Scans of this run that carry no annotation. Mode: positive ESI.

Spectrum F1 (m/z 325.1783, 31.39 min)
308.261	26
307.256	100
290.212	10
289.215	51
269.136	6
268.192	5
254.214	8
240.298	7
233.242	3
226.186	4
212.204	5
205.231	4
198.234	7
191.093	3
177.197	4
163.050	4
156.165	3
153.167	3
149.172	3
142.079	5
137.127	3
125.124	3

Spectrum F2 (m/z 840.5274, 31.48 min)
699.514	10
681.504	10
657.505	11
655.561	3
633.580	3
557.419	4
341.304	27
323.199	3
310.308	3
294.314	4
207.997	16
184.073	100
155.010	3
131.085	3
129.069	3
119.085	3
117.070	4
109.064	4
105.070	3
95.085	3
93.069	3
91.054	3

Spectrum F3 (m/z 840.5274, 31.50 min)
840.538	25
822.485	100
804.469	16
797.568	12
796.513	4
781.645	12
780.946	4
779.559	5
761.438	3
753.429	3
742.660	4
740.601	9
717.586	2
699.511	28
681.555	9
663.586	6
655.620	11
632.270	3
621.507	2
572.308	3
482.402	3
341.201	8

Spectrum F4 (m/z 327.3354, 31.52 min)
318.240	9
310.364	35
309.034	88
299.033	8
284.220	31
281.204	19
267.061	30
265.221	11
250.963	100
241.110	12
229.218	18
225.023	10
221.155	9
215.061	30
210.972	22
197.239	25
185.016	8
174.884	17
163.199	9
156.024	17
133.091	19
99.120	7

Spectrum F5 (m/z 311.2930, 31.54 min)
295.176	8
294.290	6
284.228	4
258.302	100
257.310	50
254.176	3
242.004	4
240.243	75
239.290	3
238.297	19
222.213	8
220.250	25
219.148	4
168.112	13
151.061	13
125.122	3
110.076	5

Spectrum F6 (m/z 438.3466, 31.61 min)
421.288	8
420.289	21
403.338	3
393.260	100
392.405	22
324.878	3
280.279	2

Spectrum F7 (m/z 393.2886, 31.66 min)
377.375	19
375.315	100
374.651	53
350.267	20
348.139	19
345.127	12
337.277	17
336.368	17
332.361	22
295.336	40
281.049	40
280.228	81
279.191	13
265.229	16
262.062	15
239.059	18
175.146	14
167.037	13
151.047	50
150.067	50
149.034	49
115.107	36

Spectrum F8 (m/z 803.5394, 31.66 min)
780.902	3
683.707	3
680.489	4
679.486	24
664.182	3
663.049	3
662.479	23
644.457	7
579.474	4
552.430	3
480.759	3
418.780	3
345.679	3
300.258	4
213.754	4
185.076	10
184.073	100
183.990	2
133.016	3

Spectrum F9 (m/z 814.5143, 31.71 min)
814.526	11
796.510	7
673.503	52
655.491	23
631.490	28
395.315	17
389.233	10
376.246	8
341.304	100
333.205	12
315.194	37
310.310	9
297.184	19
289.179	7
231.138	7
217.122	20
207.997	11
201.090	7
199.111	8
184.073	98
155.010	6
133.065	7

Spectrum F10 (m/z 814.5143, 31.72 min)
797.649	5
796.542	87
778.530	11
771.536	14
770.632	3
755.482	32
753.406	5
727.406	31
716.581	9
698.537	5
674.594	7
673.497	100
655.602	16
648.373	2
647.508	6
629.534	7
591.447	3
548.355	3
496.382	3
341.302	3
310.271	3
184.085	6

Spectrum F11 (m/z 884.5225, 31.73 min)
866.485	4
825.507	2
797.504	30
796.445	5
743.539	3
701.541	3
701.451	3
600.229	7
535.209	2
513.230	2
508.274	5
465.233	3
421.195	8
342.306	2
341.304	19
186.016	3
185.077	6
184.073	100
124.999	2
95.086	2

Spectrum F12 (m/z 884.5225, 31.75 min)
867.613	5
866.552	100
865.416	4
848.537	14
841.606	7
825.465	25
824.480	6
797.541	54
796.508	9
786.625	6
761.662	4
756.595	5
743.547	3
717.572	3
699.634	19
698.979	3
681.541	6
650.478	4
600.151	6
508.311	5
421.077	5
341.343	9

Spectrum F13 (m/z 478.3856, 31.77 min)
422.052	6
343.305	6
330.962	6
295.271	7
196.161	5
184.073	93
176.036	8
150.021	8
124.999	100
95.085	7
93.911	6

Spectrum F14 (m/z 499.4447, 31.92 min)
366.018	3
329.241	14
289.134	100
107.966	10

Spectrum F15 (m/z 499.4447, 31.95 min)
482.382	10
481.439	19
455.426	2
454.332	11
443.397	3
442.176	2
441.269	8
439.185	2
438.239	4
436.465	6
414.125	63
409.262	4
397.192	3
365.890	3
339.261	2
329.278	5
289.056	100

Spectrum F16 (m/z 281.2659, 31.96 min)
265.941	9
265.234	89
253.040	4
247.250	100
235.164	2
226.242	9
223.259	3
198.148	3
194.240	3
184.210	18
157.116	2
149.185	2
147.067	4
142.045	2
135.104	9
123.097	13
121.025	2
114.100	3
109.050	4
107.088	4
97.123	4
69.078	3

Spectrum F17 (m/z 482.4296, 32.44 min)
474.051	10
465.402	81
464.428	100
447.791	11
446.197	8
443.380	8
438.456	6
437.682	25
436.892	12
422.323	16
421.386	7
419.247	11
411.767	5
410.302	9
408.227	5
397.939	7
397.044	30
394.373	8
342.329	17
341.262	8
226.914	7
155.874	9

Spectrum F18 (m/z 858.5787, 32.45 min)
858.572	3
771.483	3
673.514	13
651.533	6
207.997	45
184.073	100
124.999	2
120.966	8
104.107	2

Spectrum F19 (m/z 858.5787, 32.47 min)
841.717	3
840.631	75
822.672	21
815.460	6
804.585	3
798.905	3
773.321	2
771.502	58
760.630	14
735.568	3
718.558	11
717.490	6
702.495	14
700.549	4
691.631	4
688.575	4
673.543	100
651.571	17
524.416	5
506.471	5
207.999	14
183.985	13

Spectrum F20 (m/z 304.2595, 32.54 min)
287.228	100
286.294	94
258.880	50
247.094	15
244.174	15
241.118	4
233.004	4
223.272	9
218.927	13
218.185	15
217.246	5
197.093	12
195.242	6
189.133	9
180.179	12
179.053	6
178.058	6
162.110	17
145.134	10
107.080	4
101.119	4
88.000	6

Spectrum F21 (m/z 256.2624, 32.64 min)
239.121	100
238.093	78
214.134	39
212.915	4
212.046	7
206.194	10
202.101	18
201.212	16
197.191	16
196.105	7
192.106	7
186.086	9
183.162	36
172.016	14
143.137	4
142.105	13
140.894	14
136.970	20
125.118	8
116.133	12
97.065	16
85.113	9

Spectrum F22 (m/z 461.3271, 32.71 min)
444.264	100
443.305	72
378.237	24
360.215	10
322.284	35
208.019	8
205.971	5

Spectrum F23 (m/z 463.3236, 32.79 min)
446.294	96
445.314	100
444.332	27
408.302	2
380.237	24
379.225	8
378.320	3
362.217	8
361.164	4
324.294	3
323.249	12
322.282	32
266.191	2
210.011	7
207.984	6
170.024	2

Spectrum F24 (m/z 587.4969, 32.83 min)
571.406	20
570.513	85
569.421	100
545.422	16
544.396	17
543.634	23
542.470	29
541.296	33
531.470	17
529.287	40
527.286	21
524.535	42
511.448	16
506.449	17
503.109	31
502.172	18
472.417	16
443.463	16
417.170	40
393.344	58
376.268	66
269.124	16

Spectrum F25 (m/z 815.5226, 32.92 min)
753.140	5
738.895	4
633.447	14
595.331	4
466.233	8
465.234	8
357.044	4
341.304	17
290.058	4
184.073	100
137.891	3
129.054	5

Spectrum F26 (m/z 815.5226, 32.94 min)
808.072	4
799.528	5
798.571	100
780.686	8
773.459	13
757.526	19
755.711	8
731.129	8
729.325	9
716.575	6
696.389	3
676.552	5
675.547	21
658.512	3
639.656	7
636.521	6
633.527	4
631.723	4
517.464	3
465.119	3
342.408	4
184.032	4

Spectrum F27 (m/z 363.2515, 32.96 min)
346.345	9
345.235	22
327.328	3
321.334	3
318.382	5
307.166	4
303.008	7
293.298	5
277.973	5
265.169	21
247.050	100
208.142	2
194.985	3
151.197	2
148.974	18
99.099	34

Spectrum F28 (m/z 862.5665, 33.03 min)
819.480	41
801.455	7
775.518	61
759.389	7
739.510	21
721.498	100
703.489	11
679.487	17
677.545	11
655.560	12
592.260	8
487.231	8
220.178	15
219.173	43
211.231	6
207.997	71
188.199	6
184.073	79
164.114	13
163.111	42
120.965	17
107.049	26

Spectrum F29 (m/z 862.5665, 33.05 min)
845.697	5
844.640	37
826.612	11
819.515	100
803.538	14
777.148	6
775.592	62
774.424	4
764.808	6
739.780	12
721.622	29
677.570	33
655.526	4
649.303	13
640.521	4
593.352	63
592.351	45
499.252	9
498.286	6
219.191	6
213.082	5
208.061	7

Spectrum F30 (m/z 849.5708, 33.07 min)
836.903	7
831.502	35
818.023	7
813.647	10
806.616	14
805.545	7
787.883	10
786.479	95
766.372	7
764.542	15
762.480	10
726.620	8
709.452	10
708.627	7
674.459	11
664.528	20
576.463	7
568.361	100
567.724	19
565.829	10
523.262	8
350.125	49

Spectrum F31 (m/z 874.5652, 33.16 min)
860.513	11
857.295	8
856.515	100
838.490	10
831.541	25
830.737	8
816.453	12
815.579	10
789.736	11
787.482	29
776.480	9
760.597	9
746.473	28
733.545	9
720.844	8
689.570	58
688.506	24
678.442	21
633.477	9
626.572	11
524.405	16
184.030	8

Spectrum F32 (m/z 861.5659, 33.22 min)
844.567	4
843.697	22
827.557	5
825.573	3
819.452	5
818.382	11
817.322	4
803.100	3
802.387	15
801.510	3
798.653	3
775.963	5
774.495	13
720.479	7
676.534	12
648.140	24
592.206	100
577.199	4
498.293	13
486.243	6
283.269	6
255.181	6

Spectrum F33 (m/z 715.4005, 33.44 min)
715.402	100
659.339	22
603.276	77
547.214	14

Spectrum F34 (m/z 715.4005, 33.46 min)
715.408	81
660.408	3
659.363	100
603.282	11

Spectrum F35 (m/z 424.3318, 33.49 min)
424.331	10
409.309	49
368.270	60
367.262	9
353.246	90
312.207	42
311.199	4
297.184	22
256.145	5
241.121	3
219.173	100
218.166	2
206.166	69
203.142	29
191.142	56
163.111	10
147.080	2

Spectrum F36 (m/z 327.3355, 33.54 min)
309.065	6
251.044	7
233.036	22
229.100	5
215.072	4
174.992	15
164.920	16
153.070	9
128.953	5
123.956	3
98.984	100
95.085	4

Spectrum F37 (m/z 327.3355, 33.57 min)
318.168	4
310.246	4
309.212	15
299.267	2
291.284	3
285.261	6
281.331	9
271.079	3
267.172	8
265.226	2
255.300	5
253.256	3
250.947	100
245.180	3
241.981	2
239.218	2
226.977	3
197.116	2
183.140	2
174.986	9
159.176	2

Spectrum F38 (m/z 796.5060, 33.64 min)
655.507	3
613.480	15
364.260	12
341.306	2
315.195	7
266.283	27
217.122	5
199.109	3
184.073	100
183.100	3
146.981	6
135.117	2
129.054	2
125.000	4
109.100	3
109.065	3
107.049	3

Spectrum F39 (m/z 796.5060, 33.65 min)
779.474	7
778.464	100
760.456	8
753.489	22
738.469	6
737.508	85
709.116	4
694.701	3
673.635	4
655.484	78
653.669	4
613.600	16
611.470	4
610.648	3
580.496	5
556.391	6
530.154	5
502.988	6
438.362	3
378.349	4
364.176	21
184.036	9

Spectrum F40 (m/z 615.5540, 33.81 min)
606.884	2
598.505	8
597.496	13
588.456	4
557.481	100
555.457	3
552.574	4
531.119	3
517.798	3
485.337	2
448.663	2
441.117	3
395.259	2
358.150	2
357.162	3
348.065	2
341.301	3
334.241	14
318.094	5
316.104	2
278.211	11

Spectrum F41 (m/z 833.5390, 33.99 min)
816.528	16
815.552	85
811.833	15
801.894	17
798.754	15
790.482	49
775.615	39
774.562	31
773.359	27
770.539	100
748.260	50
746.328	91
722.226	21
703.352	19
693.602	18
692.463	57
674.530	21
665.454	18
648.664	37
566.955	21
550.144	33
549.254	36

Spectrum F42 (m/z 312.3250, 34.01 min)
295.276	92
294.197	100
277.331	23
276.216	15
270.255	10
266.876	33
257.261	6
253.154	8
252.182	21
249.177	10
239.270	10
238.197	20
226.963	36
224.271	7
214.201	5
206.120	7
198.194	6
183.192	13
174.212	10
165.064	6
154.195	6
153.052	9

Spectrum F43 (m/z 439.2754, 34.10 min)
439.276	18
221.110	100
219.174	14

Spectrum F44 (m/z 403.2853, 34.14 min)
386.237	100
385.335	6
384.315	6
320.173	54
264.303	4
205.970	23
200.219	3
170.103	12

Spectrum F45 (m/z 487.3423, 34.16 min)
471.313	11
470.298	100
469.305	69
434.448	2
431.219	3
405.146	2
404.254	27
386.341	9
349.322	2
348.302	35
292.286	2
208.062	6
206.059	5

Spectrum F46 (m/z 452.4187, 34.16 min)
398.472	11
398.100	9
377.425	9
369.180	9
298.078	8
196.130	16
174.148	100
167.883	10
166.932	9
128.953	38
114.018	11

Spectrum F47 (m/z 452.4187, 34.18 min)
443.723	7
435.362	75
434.413	80
420.357	13
417.072	17
416.267	10
411.350	8
409.438	7
408.437	25
407.262	100
394.466	26
389.387	8
380.447	21
373.375	7
366.125	8
353.255	10
350.268	11
317.268	13
183.144	14
174.139	8
149.066	12
129.046	7

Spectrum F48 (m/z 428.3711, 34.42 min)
400.023	2
363.119	2
360.434	3
318.922	7
273.725	2
254.811	2
208.952	51
139.165	2
130.056	3
129.054	11
128.954	4
111.044	15
101.060	8
98.984	100

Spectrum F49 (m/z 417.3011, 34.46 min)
401.369	3
400.255	100
399.392	3
334.205	48
278.229	4
214.135	3
212.227	5
206.017	24
170.000	11

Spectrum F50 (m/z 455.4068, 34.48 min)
438.253	22
437.340	100
419.269	2
410.413	6
399.265	2
396.433	3
395.197	6
373.155	3
372.307	7
369.848	4
267.090	2
244.798	2
206.085	4
170.143	3

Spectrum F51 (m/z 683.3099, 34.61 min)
666.304	100
640.783	4
638.325	12
637.008	2
620.524	5
457.181	3
399.340	3
309.302	5
285.146	2
283.277	6
281.187	2

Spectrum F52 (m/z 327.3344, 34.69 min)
285.298	18
233.036	55
229.099	13
174.992	19
164.919	10
153.069	31
98.984	100

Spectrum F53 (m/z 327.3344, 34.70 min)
309.162	17
299.235	5
281.271	25
271.082	4
269.139	4
267.171	8
263.156	5
250.913	100
245.088	10
242.091	3
240.200	3
174.971	8
169.085	4
139.162	3

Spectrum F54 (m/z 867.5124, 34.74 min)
851.416	8
849.568	100
831.507	7
823.323	6
808.646	7
787.612	5
782.576	9
780.524	8
775.606	8
769.605	16
757.555	6
747.510	7
744.645	6
695.581	32
682.625	17
657.461	5
483.272	17
387.201	5
385.232	85
367.167	5
311.197	9
293.163	5

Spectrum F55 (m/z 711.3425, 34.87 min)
694.452	19
693.589	100
692.621	34
681.637	15
674.837	27
668.637	14
666.967	21
666.270	96
653.596	14
650.574	16
648.823	16
629.140	40
613.737	25
612.724	38
591.425	24
569.636	27
547.361	21
454.461	14
437.349	26
425.096	14
309.128	24
264.142	14

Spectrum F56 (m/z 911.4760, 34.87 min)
911.478	100
583.238	4
561.256	2
527.213	27
509.203	43
373.210	4
198.974	1
176.992	4
142.948	1
124.937	3

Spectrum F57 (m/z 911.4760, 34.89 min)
893.544	3
527.298	3
510.176	18
509.191	100

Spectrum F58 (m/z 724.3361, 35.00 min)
709.641	11
707.531	9
706.571	55
705.858	11
667.436	10
665.575	14
651.458	7
638.600	8
637.354	8
626.610	29
625.521	100
613.570	9
604.533	20
603.623	9
583.591	12
582.477	13
578.834	6
574.441	6
539.366	8
522.821	9
496.263	7
459.487	8

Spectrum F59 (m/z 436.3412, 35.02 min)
436.344	7
392.214	5
251.041	9
212.947	8
210.948	13
209.891	5
172.152	16
171.148	24
155.126	12
154.122	27
151.037	5
149.023	23
106.857	6
98.984	100

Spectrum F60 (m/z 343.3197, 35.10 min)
326.174	30
325.259	100
307.321	14
305.964	6
298.345	25
297.277	8
287.253	21
284.127	7
283.148	20
280.176	8
271.245	10
269.256	18
265.126	5
255.053	18
243.089	43
240.091	11
231.229	19
225.005	6
211.040	6
185.890	4
170.996	5
123.087	7

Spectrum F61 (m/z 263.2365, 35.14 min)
245.219	100
219.231	2
207.177	3
203.212	2
189.154	4
179.209	4
177.179	2
175.210	4
165.157	10
163.185	7
161.131	4
151.141	8
149.154	11
147.172	3
137.105	5
135.173	7
123.108	4
121.154	4
109.078	6

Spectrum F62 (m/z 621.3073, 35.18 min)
565.276	100
509.180	48
453.121	8
433.143	70
377.099	8
351.186	4
335.212	19
321.078	4
295.043	4
279.115	6
271.140	14
241.151	9
239.043	4
223.115	2
215.171	6

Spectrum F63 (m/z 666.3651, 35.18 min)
621.309	100
565.247	13
509.185	42
453.122	8
433.153	6
335.176	11
279.114	10
271.205	7
223.051	4
215.143	3

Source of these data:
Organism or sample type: Mus musculus
Mass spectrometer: LTQ Orbitrap Velos
Sample: strain: C57BL/6J; treatment: wild-type West Nile virus; method: LC-MS/MS lipidomics, positive mode, C18 150 mm; material: brain cortex; extract: MPLEx chloroform/methanol, lipid phase; time: 4 days
Title: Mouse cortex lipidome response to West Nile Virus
